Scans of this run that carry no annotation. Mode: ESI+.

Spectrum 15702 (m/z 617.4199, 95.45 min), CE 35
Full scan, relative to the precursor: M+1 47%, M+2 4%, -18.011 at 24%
• 221.177;6
• 225.197;7
• 285.148;8
• 299.187;9
• 355.122;10
• 365.111;17
• 377.038;7
• 379.300;6
• 397.263;6
• 413.417;7
• 427.404;14
• 431.331;26
• 555.575;9
• 556.724;9
• 559.505;24
• 581.426;15
• 582.208;7
• 599.390;100

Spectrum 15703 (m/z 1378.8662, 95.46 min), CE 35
• 651.639;100

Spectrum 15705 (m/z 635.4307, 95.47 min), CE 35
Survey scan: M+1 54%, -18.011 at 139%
• 237.133;11
• 269.231;14
• 367.183;14
• 378.814;18
• 402.421;16
• 410.033;13
• 425.348;22
• 453.511;19
• 462.796;13
• 478.381;21
• 497.448;16
• 576.368;14
• 580.246;11
• 600.429;25
• 606.276;15
• 616.712;13
• 618.282;100
• 619.329;73

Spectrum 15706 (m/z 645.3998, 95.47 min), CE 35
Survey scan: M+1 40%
• 339.394;10
• 341.381;16
• 378.416;9
• 396.262;14
• 417.183;14
• 434.264;14
• 435.323;21
• 459.294;9
• 503.316;16
• 535.167;27
• 559.509;10
• 587.500;14
• 589.321;12
• 591.532;36
• 603.369;13
• 611.542;39
• 628.807;20
• 629.537;100

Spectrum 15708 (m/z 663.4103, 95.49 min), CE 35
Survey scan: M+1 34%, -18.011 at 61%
• 215.201;7
• 267.228;9
• 309.156;8
• 323.288;7
• 411.160;7
• 415.222;7
• 433.259;8
• 499.428;9
• 501.354;48
• 519.405;24
• 529.409;9
• 585.519;9
• 589.170;7
• 603.437;7
• 607.314;20
• 609.435;10
• 627.478;31
• 645.388;100

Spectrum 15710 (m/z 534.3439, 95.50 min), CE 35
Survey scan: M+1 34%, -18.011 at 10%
• 204.195;16
• 211.215;22
• 217.176;18
• 280.131;21
• 286.857;15
• 305.237;24
• 335.014;16
• 408.177;18
• 408.941;15
• 449.663;69
• 463.104;17
• 472.344;18
• 474.341;42
• 476.136;50
• 498.210;34
• 503.056;29
• 505.167;21
• 516.335;100

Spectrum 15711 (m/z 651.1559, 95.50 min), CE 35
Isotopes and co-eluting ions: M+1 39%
• 271.034;100
• 272.081;99
• 311.138;3
• 404.283;4
• 434.218;4
• 467.057;2
• 476.265;6
• 502.090;5
• 519.066;25
• 520.035;91
• 521.597;3
• 563.336;3
• 565.853;6
• 591.456;3
• 592.648;3
• 605.358;2
• 633.545;7
• 634.361;7

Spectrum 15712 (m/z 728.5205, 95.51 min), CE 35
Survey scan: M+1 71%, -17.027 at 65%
• 285.166;14
• 304.365;15
• 358.992;22
• 367.367;14
• 380.248;13
• 501.412;13
• 503.582;35
• 513.534;17
• 531.470;100
• 542.333;12
• 549.432;20
• 578.879;17
• 599.692;93
• 625.494;15
• 675.363;19
• 683.683;12
• 710.373;97
• 711.283;79

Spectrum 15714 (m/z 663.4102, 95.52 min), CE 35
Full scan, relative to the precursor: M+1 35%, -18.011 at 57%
• 267.222;11
• 268.951;5
• 307.265;6
• 309.214;7
• 341.202;7
• 377.219;7
• 413.328;5
• 415.299;10
• 501.426;45
• 519.440;14
• 529.380;6
• 551.370;8
• 585.521;6
• 603.536;6
• 607.407;19
• 609.449;6
• 627.480;27
• 645.379;100

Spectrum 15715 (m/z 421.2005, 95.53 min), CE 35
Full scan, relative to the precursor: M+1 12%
• 187.173;7
• 215.125;5
• 235.222;5
• 247.154;4
• 287.188;36
• 299.118;29
• 313.164;69
• 319.290;6
• 327.188;12
• 337.221;40
• 341.232;9
• 347.189;4
• 361.324;5
• 363.287;13
• 365.242;100
• 378.999;8
• 391.337;8
• 403.331;32

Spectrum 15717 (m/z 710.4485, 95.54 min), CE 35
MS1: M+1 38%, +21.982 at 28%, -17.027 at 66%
• 400.290;13
• 413.493;9
• 435.144;10
• 466.533;8
• 469.473;14
• 470.477;11
• 503.588;9
• 527.630;11
• 545.418;14
• 577.213;9
• 597.609;40
• 598.617;100
• 664.123;21
• 665.076;14
• 675.487;14
• 679.084;8
• 680.400;15
• 692.837;16

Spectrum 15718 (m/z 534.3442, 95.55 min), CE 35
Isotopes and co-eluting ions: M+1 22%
• 199.151;9
• 287.096;7
• 301.367;7
• 305.300;9
• 347.108;11
• 381.472;9
• 392.754;9
• 434.109;8
• 446.040;16
• 451.767;12
• 460.289;40
• 462.162;10
• 470.531;7
• 476.352;38
• 497.764;8
• 504.526;8
• 516.350;100
• 517.460;20

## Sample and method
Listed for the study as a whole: Petroselinum crispum, blank sample
Mass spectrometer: LTQ-FT (Thermo Fisher Scientific)
Run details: tissue: shoot; treatment: greenhouse grown, 15N labeled; cultivar: Paramount; organism: Petroselinum crispum
Project: LC-MS analysis of parsley
